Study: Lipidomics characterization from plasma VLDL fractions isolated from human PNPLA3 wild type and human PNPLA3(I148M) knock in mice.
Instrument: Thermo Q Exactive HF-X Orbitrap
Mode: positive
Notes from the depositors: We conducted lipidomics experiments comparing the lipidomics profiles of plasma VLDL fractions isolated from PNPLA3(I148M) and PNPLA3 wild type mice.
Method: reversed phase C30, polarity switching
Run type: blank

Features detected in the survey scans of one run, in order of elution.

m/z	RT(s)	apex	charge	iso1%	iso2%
231.135	1136	2.5e5	-	-	-
203.139	1136	2.3e5	-	-	-
219.086	1136	2.2e5	-	-	-
407.335	1136	2.0e5	-	-	-
210.160	1136	2.0e5	-	-	-
240.145	1136	2.0e5	-	-	-
333.240	1136	1.7e5	-	-	-
1204.173	1137	4.8e5	-	-	-
300.837	1137	4.5e5	2	55	-
224.862	1137	4.3e5	-	-	-
301.087	1137	4.3e5	-	-	-
300.587	1137	3.7e5	-	-	-
987.895	1137	3.6e5	-	-	-
313.117	1137	3.6e5	-	-	-
259.140	1137	3.6e5	-	-	-
681.592	1137	2.9e5	-	-	-
506.513	1137	2.8e5	-	-	-
202.138	1137	2.7e5	-	-	-
339.177	1137	2.6e5	-	-	-
248.124	1137	2.5e5	-	-	-
257.172	1137	2.2e5	-	-	-
372.280	1137	2.2e5	-	-	-
258.156	1137	2.1e5	-	-	-
420.332	1137	2.0e5	-	-	-
319.284	1137	2.9e5	-	-	-
265.202	1137	2.5e5	-	-	-
283.070	1137	2.2e5	-	-	-
549.482	1137	2.2e5	-	-	-
393.333	1137	2.2e5	-	-	-
266.147	1137	1.9e5	-	-	-
277.069	1137	1.8e5	-	-	-
309.130	1138	2.1e5	-	-	-
252.145	1138	2.0e5	-	-	-
730.654	1138	2.0e5	-	-	-
325.161	1139	3.2e5	-	-	-
1131.316	1139	2.7e5	-	-	-
283.187	1139	1.9e5	-	-	-
452.358	1141	2.3e5	-	-	-
547.556	1141	2.2e5	-	-	-
790.590	1142	2.1e5	-	-	-
219.145	1142	1.9e5	-	-	-
221.176	1143	2.7e5	-	-	-
323.182	1143	2.3e5	-	-	-
313.162	1143	2.1e5	-	-	-
1056.297	1143	2.0e5	-	-	-
295.213	1143	2.0e5	-	-	-
338.108	1143	1.9e5	-	-	-
638.627	1144	2.4e5	-	-	-
684.203	1144	1.8e5	-	-	-
204.159	1144	1.7e5	-	-	-
267.157	1144	2.2e5	-	-	-
226.130	1144	2.0e5	-	-	-
542.426	1145	2.5e5	-	-	-
496.385	1145	2.2e5	-	-	-
1055.944	1145	2.2e5	-	-	-
254.161	1145	1.8e5	-	-	-
513.419	1145	1.7e5	-	-	-
1054.297	1145	1.6e5	-	-	-
263.187	1145	1.6e5	-	-	-
413.324	1145	1.5e5	-	-	-
308.243	1146	2.0e5	-	-	-
213.171	1146	2.0e5	-	-	-
277.069	1146	2.0e5	-	-	-
384.347	1146	1.7e5	-	-	-
1072.944	1146	1.7e5	-	-	-
294.939	1146	1.6e5	-	-	-
309.130	1147	1.9e5	-	-	-
373.183	1147	1.8e5	-	-	-
430.364	1147	1.7e5	-	-	-
414.269	1148	2.3e5	-	-	-
798.720	1148	1.7e5	-	-	-
313.198	1148	1.7e5	-	-	-
1888.514	1149	3.9e5	1	92	70
231.159	1149	2.8e5	-	-	-
732.617	1149	2.1e5	-	-	-
280.176	1149	1.9e5	-	-	-
790.589	1150	1.8e5	-	-	-
297.167	1150	1.8e5	-	-	-
393.333	1150	1.8e5	-	-	-
859.763	1150	1.6e5	-	-	-
766.717	1151	2.8e5	-	-	-
295.249	1151	1.8e5	-	-	-
268.140	1151	1.7e5	-	-	-
740.578	1151	2.9e5	-	-	-
332.149	1151	2.9e5	-	-	-
341.157	1151	1.8e5	-	-	-
425.366	1152	2.6e5	-	-	-
692.615	1152	2.3e5	-	-	-
483.272	1153	2.2e5	-	-	-
272.970	1153	2.1e5	-	-	-
315.177	1154	4.2e5	-	-	-
294.155	1154	3.0e5	-	-	-
337.234	1154	2.9e5	-	-	-
746.661	1154	2.7e5	-	-	-
593.567	1154	2.5e5	-	-	-
240.145	1154	2.3e5	-	-	-
1285.309	1155	4.6e5	1	106	-
301.162	1155	3.7e5	-	-	-
224.858	1155	3.3e5	-	-	-
1071.939	1155	3.1e5	-	-	-
